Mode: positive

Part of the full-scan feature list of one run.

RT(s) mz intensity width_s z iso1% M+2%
1062 678.673 5.0e1 6 - - -
1062 577.540 4.7e1 7 - - -
1062 659.621 4.1e1 11 - - -
1062 538.530 4.0e1 5 - - -
1062 522.501 3.8e1 7 - - -
1062 524.520 3.5e1 4 - - -
1062 145.989 2.3e1 4 - - -
1062 610.470 2.0e1 6 - - -
1063 588.551 5.1e1 4 - - -
1063 603.563 3.7e1 3 - - -
1063 532.479 2.6e1 3 - - -
1063 496.492 2.5e1 6 - - -
1063 751.541 1.0e1 4 - - -
1063 638.648 5.7e1 5 - - -
1063 662.641 5.7e1 3 - - -
1063 716.707 3.4e1 5 - - -
1063 656.596 3.2e1 6 - - -
1063 627.576 3.2e1 5 - - -
1063 698.639 2.8e1 4 - - -
1063 496.486 2.5e1 6 - - -
1063 519.474 2.0e1 3 - - -
1063 525.539 1.9e1 5 - - -
1064 646.623 6.1e1 5 - - -
1064 540.552 5.6e1 14 - - -
1064 649.637 4.8e1 7 - - -
1064 696.660 3.1e1 4 - - -
1064 129.994 3.1e1 6 - - -
1064 510.514 2.5e1 2 - - -
1064 584.621 2.0e1 4 - - -
1064 215.124 1.3e1 5 - - -
1064 834.732 1.1e1 3 - - -
1064 646.638 5.6e1 3 - - -
1064 602.555 4.0e1 5 - - -
1064 589.543 3.9e1 6 - - -
1064 670.614 3.4e1 4 - - -
1064 697.653 2.4e1 9 - - -
1064 484.490 1.6e1 9 - - -
1065 552.560 5.6e1 3 - - -
1065 652.659 4.6e1 4 - - -
1065 633.606 4.3e1 6 - - -
1065 677.672 3.9e1 5 - - -
1065 629.579 3.5e1 7 - - -
1065 581.588 3.4e1 9 - - -
1065 657.617 3.4e1 4 - - -
1065 667.612 2.9e1 6 - - -
1065 545.492 2.4e1 5 - - -
1065 572.504 2.2e1 3 - - -
1065 339.356 2.0e1 6 - - -
1065 326.880 1.7e1 4 - - -
1066 564.550 5.9e1 11 1 56 -
1066 610.633 5.4e1 6 - - -
1066 550.533 4.8e1 19 - - -
1066 593.582 4.7e1 4 - - -
1066 630.588 4.6e1 6 - - -
1066 538.539 4.5e1 7 - - -
1066 605.577 4.3e1 9 - - -
1066 672.645 3.9e1 6 - - -
1066 537.519 2.6e1 3 - - -
1066 625.643 2.2e1 5 - - -
1066 197.980 1.4e1 8 - - -
1066 662.654 5.8e1 3 - - -
1066 664.658 5.1e1 2 - - -
1066 609.613 5.0e1 6 - - -
1066 576.541 4.6e1 4 - - -
1066 567.567 3.7e1 3 - - -
1066 574.540 3.6e1 3 - - -
1066 669.629 3.6e1 6 - - -
1066 508.486 2.6e1 4 - - -
1066 520.487 2.4e1 5 - - -
1066 543.470 1.4e1 4 - - -
1067 582.593 5.9e1 7 - - -
1067 576.554 5.5e1 10 - - -
1067 591.568 4.5e1 5 - - -
1067 617.573 4.4e1 15 - - -
1067 512.533 2.5e1 4 - - -
1067 595.606 4.4e1 3 - - -
1067 613.547 2.9e1 4 - - -
1068 566.567 6.1e1 3 - - -
1068 700.656 4.0e1 5 - - -
1068 661.654 3.3e1 2 - - -
1068 643.590 2.9e1 7 - - -
1068 671.630 3.6e1 4 - - -
1069 304.897 6.0e1 3 - - -
1069 306.896 5.5e1 2 - - -
1069 103.510 5.4e1 2 - - -
1069 137.974 4.4e1 4 - - -
1069 107.966 3.7e1 2 - - -
1069 100.118 3.2e1 3 - - -
1069 104.511 2.3e1 4 - - -
1070 272.892 5.4e1 5 - - -
1070 139.472 1.2e1 4 - - -
1071 154.970 4.9e1 3 - - -
1071 137.993 2.0e1 3 - - -
1072 112.963 3.2e1 3 - - -
1072 230.881 2.4e1 3 - - -
1072 180.001 9.1e0 8 - - -
1072 275.883 4.2e1 3 - - -
1072 354.840 3.6e1 4 - - -
1072 125.968 2.5e1 3 - - -
1072 127.970 1.6e1 5 - - -
1072 139.927 1.4e1 4 - - -
1073 370.840 4.1e1 4 - - -
1073 214.899 2.3e1 3 - - -
1073 291.870 1.5e1 4 - - -
1073 412.757 1.3e1 5 - - -
1073 174.962 4.7e1 4 - - -
1073 133.933 3.5e1 4 - - -
1073 425.768 2.2e1 4 - - -
1073 448.737 1.8e1 5 - - -
1073 237.919 1.0e1 4 - - -
1074 434.720 1.6e1 6 - - -
1074 131.938 5.6e1 4 - - -
1074 300.901 3.3e1 5 - - -
1074 140.957 2.3e1 4 - - -
1075 199.989 2.3e1 4 - - -
1075 110.525 4.2e1 5 - - -
1075 124.965 1.2e1 4 - - -
1076 112.966 3.6e1 3 - - -
1076 325.841 1.4e1 5 - - -
1076 153.002 1.6e1 3 - - -
1076 302.899 9.1e0 4 - - -
1077 521.722 1.1e1 3 - - -
1077 169.985 5.5e1 9 - - -
1077 110.522 3.4e1 14 - - -
1077 145.935 3.1e1 7 - - -
1077 148.474 1.5e1 12 - - -
1077 176.976 1.4e1 10 - - -
1078 597.673 1.5e1 5 - - -
1078 199.997 1.2e1 4 - - -
1078 453.790 6.1e1 10 - - -
1078 112.963 3.7e1 8 - - -
1078 299.914 3.0e1 4 - - -
1078 109.029 1.7e1 3 - - -
1078 297.890 1.2e1 4 - - -
1079 525.718 1.8e1 6 - - -
1079 131.980 1.6e1 3 - - -
1079 127.462 1.2e1 8 - - -
1079 304.900 4.2e1 7 - - -
1080 256.894 2.3e1 5 - - -
1080 136.467 1.5e1 7 - - -
1080 364.819 1.3e1 4 - - -
1080 263.874 4.4e1 4 - - -
1080 361.804 1.3e1 5 - - -
1081 262.871 2.3e1 4 - - -
1081 296.838 1.1e1 4 - - -
1081 171.997 4.9e1 10 - - -
1081 149.962 3.8e1 6 - - -
1081 140.964 3.1e1 14 - - -
1082 597.641 1.9e1 5 - - -
1082 117.941 1.9e1 8 - - -
1082 124.961 9.3e0 7 - - -
1082 276.898 2.8e1 11 - - -
1082 412.775 1.3e1 4 - - -
1083 304.896 3.9e1 6 - - -
1083 260.887 3.0e1 6 - - -
1083 318.803 2.9e1 4 - - -
1083 185.927 1.5e1 8 - - -
1084 145.933 2.0e1 4 - - -
1084 242.894 1.5e1 7 - - -
1084 271.903 1.4e1 3 - - -
1084 185.991 4.4e1 6 - - -
1084 259.899 4.1e1 8 - - -
1084 525.731 1.2e1 6 - - -
1085 263.875 3.5e1 4 - - -
1085 247.869 1.7e1 6 - - -
1085 156.975 2.4e1 6 - - -
1085 102.099 1.1e1 10 - - -
1086 260.880 2.1e1 5 - - -
1086 256.897 2.5e1 4 - - -
1086 169.984 2.2e1 8 - - -
1086 451.800 1.5e1 5 - - -
1087 414.744 1.0e1 5 - - -
1087 213.893 9.1e0 4 - - -
1087 234.950 9.1e0 5 - - -
1087 305.903 2.6e1 3 - - -
1088 145.967 1.8e1 6 - - -
1088 183.994 2.1e1 5 - - -
1089 481.738 1.6e1 4 - - -
1089 318.801 2.9e1 8 - - -
1090 218.878 1.7e1 6 - - -
1090 117.944 1.6e1 3 - - -
1090 131.939 1.2e1 9 - - -
1090 138.981 1.1e1 4 - - -
1091 100.513 2.2e1 10 - - -
1091 117.967 1.2e1 2 - - -
1091 140.998 9.7e0 5 - - -
1092 126.971 2.0e1 5 - - -
1092 143.966 4.8e1 14 - - -
1092 408.796 4.4e1 5 - - -
1092 169.979 1.2e1 4 - - -
1093 144.987 1.2e1 6 - - -
1094 117.940 1.7e1 4 - - -
1095 159.977 4.6e1 6 - - -
1095 263.880 2.7e1 3 - - -
1095 248.875 1.2e1 5 - - -
1095 361.795 1.0e1 5 - - -
1095 156.973 9.9e0 3 - - -
1095 117.970 9.8e0 5 - - -
1096 111.974 3.6e1 12 - - -
1096 193.930 1.9e1 4 - - -
